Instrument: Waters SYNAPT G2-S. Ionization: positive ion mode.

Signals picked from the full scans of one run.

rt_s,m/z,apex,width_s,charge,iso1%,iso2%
290,103.956,2.8e2,20,-,-,-
293,453.208,2.9e3,43,-,-,-
293,165.090,2.5e3,20,-,-,-
293,167.917,7.5e2,153,-,-,-
293,383.164,6.0e2,23,-,-,-
293,213.922,3.6e2,40,-,-,-
298,144.992,8.2e2,89,-,-,-
298,114.972,6.6e2,169,-,-,-
298,307.861,3.4e2,21,-,-,-
302,264.127,2.1e3,21,-,-,-
302,281.173,1.2e3,20,-,-,-
302,305.187,7.3e2,23,-,-,-
302,192.949,7.1e2,88,-,-,-
302,131.951,6.4e2,149,-,-,-
302,282.220,4.0e2,48,-,-,-
302,280.097,3.5e2,51,-,-,-
302,205.159,2.9e2,36,-,-,-
306,289.102,2.8e3,21,-,-,-
306,523.081,2.7e3,28,-,-,-
306,191.107,2.2e3,16,-,-,-
306,179.034,2.2e3,28,-,-,-
306,151.076,2.1e3,12,-,-,-
306,203.070,2.0e3,25,-,-,-
306,455.188,2.0e3,16,-,-,-
306,573.055,2.0e3,25,-,-,-
306,149.097,1.7e3,16,-,-,-
306,443.097,1.7e3,25,-,-,-
306,180.102,1.6e3,21,-,-,-
306,465.172,1.6e3,20,-,-,-
306,137.060,1.5e3,16,-,-,-
306,126.972,1.3e3,231,-,-,-
306,285.076,1.2e3,28,-,-,-
306,518.073,1.1e3,25,-,-,-
306,221.154,9.1e2,16,-,-,-
306,167.107,9.0e2,33,-,-,-
306,196.976,6.3e2,43,-,-,-
306,469.167,5.2e2,31,-,-,-
306,214.986,4.9e2,40,-,-,-
306,449.139,2.9e2,28,-,-,-
306,137.965,2.5e2,16,-,-,-
